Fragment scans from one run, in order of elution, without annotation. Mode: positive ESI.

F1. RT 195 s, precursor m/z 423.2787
133.084(0.207) 177.111(0.127) 406.247(0.316) 406.748(0.160) 414.760(1.000) 415.262(0.462) 415.761(0.154) 417.240(0.887) 417.741(0.290) 423.273(0.283)

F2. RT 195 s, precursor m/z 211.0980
105.033(0.444) 106.036(0.105) 149.059(1.000) 150.061(0.167)

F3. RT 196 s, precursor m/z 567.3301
133.086(0.115) 349.180(0.133) 556.307(0.585) 556.808(0.519) 557.307(0.218) 557.814(0.094) 564.288(0.253) 564.818(1.000) 565.320(0.481) 565.823(0.177)

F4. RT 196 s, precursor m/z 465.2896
133.085(0.144) 448.259(0.286) 448.761(0.111) 456.772(1.000) 457.274(0.502) 457.775(0.163) 459.250(0.718) 459.751(0.349) 460.250(0.076) 465.285(0.513)

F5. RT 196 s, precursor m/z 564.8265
133.084(0.109) 545.314(0.152) 553.829(0.390) 554.329(0.321) 556.306(0.596) 556.808(0.235) 557.308(0.162) 562.344(0.313) 562.844(0.296) 564.821(1.000)

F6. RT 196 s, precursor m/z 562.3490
133.084(0.164) 261.131(0.184) 437.234(0.215) 545.311(0.228) 553.829(1.000) 554.332(0.577) 554.833(0.184) 556.307(0.805) 556.809(0.279) 562.341(0.942)

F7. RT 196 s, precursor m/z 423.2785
133.083(0.214) 177.112(0.334) 404.234(0.208) 406.248(0.375) 414.761(1.000) 415.220(0.365) 415.261(0.553) 417.239(0.948) 417.736(0.389) 423.276(0.354)

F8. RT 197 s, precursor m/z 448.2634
133.085(0.405) 177.110(0.292) 241.136(0.121) 263.147(0.208) 285.163(0.245) 307.174(0.160) 436.773(0.149) 439.252(0.325) 439.756(0.178) 448.261(1.000)

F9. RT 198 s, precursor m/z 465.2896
133.085(0.134) 437.232(0.141) 448.258(0.408) 448.762(0.180) 456.772(1.000) 457.274(0.543) 457.773(0.239) 459.250(0.877) 459.751(0.411) 465.285(0.761)

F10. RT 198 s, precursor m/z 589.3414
133.085(0.176) 305.157(0.091) 437.233(0.094) 578.321(0.676) 578.823(0.604) 579.322(0.137) 586.302(0.268) 586.831(1.000) 587.334(0.937) 587.834(0.194)

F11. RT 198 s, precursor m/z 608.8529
133.085(0.117) 393.205(0.085) 597.855(0.211) 598.358(0.241) 600.334(0.189) 600.837(0.259) 601.334(0.083) 606.370(0.366) 606.871(0.311) 608.846(1.000)

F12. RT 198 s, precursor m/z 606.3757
133.084(0.176) 437.236(0.164) 481.259(0.162) 589.336(0.151) 597.859(0.208) 598.359(0.388) 598.856(0.283) 600.332(0.493) 600.834(0.240) 606.370(1.000)

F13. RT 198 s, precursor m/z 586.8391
261.128(0.107) 567.330(0.124) 575.845(0.392) 576.344(0.264) 578.320(0.514) 578.820(0.317) 579.325(0.116) 584.356(0.535) 584.857(0.406) 586.832(1.000)

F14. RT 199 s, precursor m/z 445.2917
133.085(0.205) 177.112(0.145) 221.135(0.094) 428.260(0.311) 436.773(1.000) 437.275(0.437) 439.250(0.667) 439.751(0.306) 440.249(0.086) 445.287(0.650)

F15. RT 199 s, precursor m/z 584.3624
133.085(0.178) 393.207(0.206) 437.235(0.153) 567.326(0.173) 575.842(0.585) 576.342(0.289) 576.848(0.166) 578.317(0.539) 578.820(0.299) 584.356(1.000)

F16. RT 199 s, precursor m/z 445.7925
133.084(0.339) 177.111(0.151) 428.260(0.314) 428.763(0.181) 436.774(0.921) 437.235(0.159) 437.276(0.507) 439.254(1.000) 439.751(0.289) 445.787(0.215)

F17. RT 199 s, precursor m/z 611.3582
133.085(0.215) 177.110(0.111) 600.332(0.409) 600.831(0.185) 601.336(0.151) 608.314(0.152) 608.844(0.832) 609.347(0.572) 609.850(0.335) 611.352(1.000)

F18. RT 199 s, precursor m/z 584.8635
133.085(0.292) 349.181(0.261) 393.208(0.179) 437.234(0.242) 567.331(0.268) 575.842(1.000) 576.343(0.637) 576.846(0.238) 578.321(0.955) 578.824(0.464)

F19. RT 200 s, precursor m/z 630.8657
133.085(0.181) 349.181(0.095) 393.207(0.122) 619.866(0.250) 620.370(0.114) 622.346(0.265) 622.849(0.172) 628.381(0.542) 628.883(0.360) 630.859(1.000)

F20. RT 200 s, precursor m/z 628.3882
133.086(0.307) 261.130(0.115) 393.208(0.142) 437.234(0.147) 619.870(0.446) 620.369(0.356) 620.872(0.137) 622.344(0.298) 622.847(0.216) 628.381(1.000)

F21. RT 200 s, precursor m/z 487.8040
133.085(0.225) 435.220(0.133) 470.272(0.176) 470.773(0.159) 478.783(1.000) 479.285(0.553) 479.790(0.170) 481.261(0.829) 481.763(0.355) 487.799(0.731)

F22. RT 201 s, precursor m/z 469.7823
133.084(0.321) 177.111(0.145) 450.272(0.115) 458.785(0.685) 459.288(0.270) 461.264(0.604) 461.764(0.383) 467.300(0.346) 467.799(0.192) 469.777(1.000)

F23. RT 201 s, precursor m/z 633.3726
133.085(0.251) 261.130(0.101) 305.155(0.110) 622.345(0.438) 622.848(0.349) 623.348(0.128) 630.330(0.293) 630.856(1.000) 631.359(0.817) 631.861(0.292)

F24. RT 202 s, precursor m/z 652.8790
133.086(0.312) 393.210(0.090) 437.235(0.198) 525.286(0.100) 641.880(0.305) 642.387(0.126) 644.358(0.212) 650.396(0.479) 650.895(0.485) 652.872(1.000)

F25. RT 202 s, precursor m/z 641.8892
133.085(0.592) 177.109(0.343) 630.331(0.348) 633.373(0.313) 633.870(0.309) 638.311(0.338) 638.835(1.000) 639.330(0.692) 639.846(0.294) 640.319(0.363)

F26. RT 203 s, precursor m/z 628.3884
133.085(0.205) 393.207(0.135) 437.234(0.152) 481.264(0.126) 619.869(0.417) 620.371(0.252) 620.870(0.117) 622.345(0.286) 622.847(0.207) 628.383(1.000)

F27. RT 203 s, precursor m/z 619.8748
111.043(0.052) 133.084(0.175) 239.148(0.039) 261.130(0.045) 393.207(0.041) 481.261(0.062) 611.352(0.156) 611.858(0.107) 612.357(0.039) 619.870(1.000)

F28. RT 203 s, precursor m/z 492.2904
133.085(0.255) 480.803(0.520) 481.259(0.172) 481.300(0.276) 483.277(0.799) 483.779(0.449) 489.314(0.462) 489.812(0.439) 490.311(0.191) 492.289(1.000)

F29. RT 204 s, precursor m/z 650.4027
133.085(0.128) 177.111(0.070) 349.181(0.062) 437.235(0.072) 641.882(0.292) 642.384(0.219) 642.885(0.090) 644.361(0.244) 644.859(0.085) 650.396(1.000)

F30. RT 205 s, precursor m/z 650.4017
133.084(0.157) 349.184(0.094) 393.207(0.100) 437.234(0.102) 481.257(0.121) 641.881(0.293) 642.383(0.202) 644.358(0.168) 644.860(0.099) 650.395(1.000)

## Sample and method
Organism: Homo sapiens
Mass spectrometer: maXis
Preparation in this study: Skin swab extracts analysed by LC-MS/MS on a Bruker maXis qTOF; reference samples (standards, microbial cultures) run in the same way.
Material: skin swab
Title: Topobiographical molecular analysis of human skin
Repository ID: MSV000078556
